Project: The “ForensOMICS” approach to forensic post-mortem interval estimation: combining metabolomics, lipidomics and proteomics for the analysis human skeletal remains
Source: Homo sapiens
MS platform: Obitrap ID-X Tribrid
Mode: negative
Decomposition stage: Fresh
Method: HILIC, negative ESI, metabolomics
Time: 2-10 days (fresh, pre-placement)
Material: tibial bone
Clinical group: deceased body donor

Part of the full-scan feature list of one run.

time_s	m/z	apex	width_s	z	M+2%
103	605.319	1.4e5	5	1	-
103	557.293	1.4e5	5	-	-
103	723.502	1.3e5	3	-	-
103	636.330	1.2e5	7	-	-
103	452.213	1.2e5	5	-	-
103	711.367	1.2e5	4	1	-
103	624.333	1.2e5	4	-	-
103	522.982	1.1e5	5	-	-
103	569.331	1.1e5	8	-	-
103	471.256	1.1e5	7	-	-
103	392.975	1.1e5	4	-	-
103	444.245	1.1e5	4	-	-
103	633.351	1.0e5	8	-	-
103	401.203	9.9e4	5	-	-
103	555.314	8.9e4	8	-	-
103	614.291	8.7e4	4	-	-
103	367.197	8.5e4	5	-	-
103	653.424	8.4e4	6	-	-
103	662.344	8.3e4	5	-	-
103	448.218	8.3e4	6	-	-
103	381.212	8.2e4	12	-	-
103	560.295	8.1e4	5	-	-
103	482.259	8.0e4	7	-	-
103	397.171	7.7e4	5	-	-
103	710.382	7.6e4	6	-	-
103	397.207	7.3e4	9	-	-
103	719.400	6.7e4	3	-	-
103	519.255	6.6e4	8	-	-
103	380.229	6.2e4	4	-	-
103	441.195	5.6e4	3	-	-
103	381.263	5.2e4	6	-	-
103	534.982	1.9e5	5	-	-
103	492.272	1.8e5	4	-	-
103	383.168	1.8e5	4	-	-
103	636.364	1.5e5	8	-	-
103	562.955	1.4e5	5	-	-
103	589.372	1.2e5	3	-	-
103	634.349	1.2e5	5	-	-
103	355.196	1.1e5	12	-	-
103	398.239	9.6e4	4	-	-
103	649.346	8.7e4	3	-	-
103	414.234	8.3e4	5	-	-
103	589.325	8.2e4	7	-	-
103	535.019	8.2e4	7	-	-
103	632.367	7.1e4	6	-	-
103	660.363	6.9e4	4	-	-
103	408.223	6.6e4	4	-	-
103	664.063	5.8e4	4	-	-
104	382.171	2.0e5	8	-	-
104	563.309	1.6e5	8	-	-
104	579.306	1.3e5	5	-	-
104	353.181	1.3e5	6	-	-
104	566.309	1.2e5	4	-	-
104	661.292	1.2e5	6	-	-
104	595.383	1.1e5	4	-	-
104	662.379	1.1e5	10	-	-
104	664.359	1.1e5	4	-	-
104	676.357	1.0e5	5	-	-
104	637.346	9.9e4	4	-	-
104	450.215	8.9e4	5	-	-
104	466.259	8.5e4	3	-	-
104	552.293	8.2e4	4	-	-
104	472.276	6.5e4	5	-	-
104	763.462	5.8e4	4	-	-
104	379.196	5.7e4	4	-	-
104	672.361	4.8e4	4	-	-
105	480.274	2.4e5	5	1	-
105	593.320	2.2e5	5	-	-
105	621.351	2.1e5	5	1	-
105	449.273	2.1e5	9	1	-
105	551.314	1.9e5	5	1	-
105	635.367	1.8e5	5	-	-
105	650.380	1.7e5	7	-	-
105	577.376	1.6e5	4	1	-
105	578.306	1.5e5	8	-	-
105	648.363	1.4e5	5	-	-
105	619.335	1.3e5	5	-	-
105	690.373	1.2e5	4	-	-
105	678.374	1.2e5	6	-	-
105	564.291	1.2e5	5	-	-
105	692.389	1.2e5	4	-	-
105	373.208	9.6e4	7	-	-
105	470.277	9.3e4	4	-	-
105	620.335	8.7e4	3	-	-
105	749.445	8.5e4	4	-	-
105	550.278	8.4e4	5	-	-
105	533.305	6.0e4	4	-	-
105	775.462	5.8e4	4	-	-
105	480.243	5.1e4	7	-	-
105	604.398	2.4e5	5	-	-
105	607.373	2.2e5	4	1	-
105	607.336	2.1e5	5	-	-
105	678.410	1.8e5	6	-	-
105	573.377	1.7e5	7	-	-
105	664.395	1.4e5	5	-	-
105	575.360	1.2e5	4	-	-
105	667.396	1.1e5	2	1	-
105	704.388	1.1e5	3	-	-
105	620.369	1.0e5	7	-	-
105	549.331	1.0e5	8	-	-
105	690.410	9.8e4	8	-	-
105	606.355	9.4e4	11	-	-
105	618.413	8.3e4	6	-	-
105	385.207	8.0e4	8	-	-
105	735.432	7.5e4	4	-	-
105	718.405	6.8e4	4	-	-
105	603.342	6.4e4	4	-	-
105	524.300	6.4e4	2	-	-
105	644.366	6.3e4	4	-	-
105	479.278	6.3e4	4	-	-
105	379.225	5.9e4	5	-	-
105	611.309	5.6e4	5	-	-
106	641.428	1.5e5	5	1	-
106	692.424	1.4e5	5	-	-
106	563.346	1.3e5	5	-	-
106	676.394	1.1e5	9	-	-
106	596.357	8.8e4	3	-	-
106	610.372	8.5e4	5	-	-
106	475.269	8.5e4	5	-	-
106	491.318	7.8e4	13	-	-
106	451.247	7.8e4	5	-	-
106	591.391	7.6e4	4	1	-
106	639.342	6.8e4	5	-	-
106	625.359	6.7e4	8	-	-
106	681.413	6.4e4	4	-	-
106	747.468	6.2e4	7	-	-
106	669.423	6.1e4	8	-	-
106	733.452	5.8e4	6	-	-
106	597.421	2.3e5	8	1	-
106	532.304	2.1e5	7	-	-
106	635.404	1.9e5	6	1	-
106	621.387	1.8e5	4	1	-
106	534.319	1.7e5	11	1	-
106	562.314	1.7e5	7	-	-
106	649.383	1.7e5	4	-	-
106	578.346	1.6e5	7	-	-
106	551.348	1.5e5	6	-	-
106	633.388	1.4e5	5	-	-
106	664.430	1.4e5	6	-	-
106	565.362	1.3e5	6	-	-
106	650.416	1.3e5	7	-	-
106	580.325	1.1e5	8	-	-
106	731.498	1.0e5	6	-	-
106	662.415	1.0e5	6	-	-
106	704.424	9.0e4	5	1	-
106	721.452	8.7e4	5	-	-
106	648.400	8.6e4	8	-	-
106	361.237	8.4e4	11	-	-
106	656.361	8.3e4	9	-	-
106	513.342	8.3e4	10	-	-
106	547.317	8.3e4	5	-	-
106	387.273	8.0e4	6	-	-
106	399.222	7.9e4	9	-	-
106	624.348	7.8e4	7	-	-
106	465.262	7.6e4	5	-	-
106	663.400	7.4e4	5	-	-
106	706.441	7.1e4	6	-	-
106	712.509	7.1e4	7	-	-
106	646.384	7.0e4	4	-	-
106	454.265	7.0e4	8	-	-
106	789.479	6.8e4	3	-	-
106	502.294	6.1e4	4	-	-
106	720.457	5.9e4	8	-	-
106	686.379	5.2e4	3	-	-
106	498.255	4.9e4	4	-	-
106	735.466	4.8e4	11	-	-
106	668.370	4.7e4	4	-	-
107	531.301	2.5e5	7	-	-
107	550.351	2.2e5	7	-	-
107	463.325	1.3e5	7	-	-
107	647.367	1.1e5	4	-	-
107	634.386	1.0e5	7	-	-
107	582.319	9.7e4	5	-	-
107	707.435	9.2e4	7	-	-
107	678.447	9.1e4	7	-	-
107	692.461	8.5e4	7	-	-
107	691.404	8.1e4	7	-	-
107	415.254	7.9e4	8	-	-
107	731.436	7.8e4	4	-	-
107	709.449	7.6e4	12	1	-
107	564.367	7.2e4	8	-	-
107	583.313	7.1e4	10	-	-
107	585.290	7.0e4	8	-	-
107	447.258	6.9e4	10	-	-
107	444.281	6.7e4	5	-	-
107	677.383	6.3e4	4	-	-
107	688.393	6.2e4	8	-	-
107	669.459	6.2e4	9	-	-
107	683.474	6.0e4	9	-	-
107	719.436	6.0e4	7	-	-
107	745.452	5.9e4	6	-	-
107	674.414	5.8e4	4	-	-
107	553.314	5.3e4	7	-	-
107	525.321	5.0e4	2	-	-
107	568.304	1.6e5	8	-	-
107	548.335	1.1e5	7	-	-
107	587.393	1.1e5	5	1	-
107	562.351	9.1e4	5	-	-
107	369.213	8.8e4	11	-	-
107	579.378	8.1e4	6	-	-
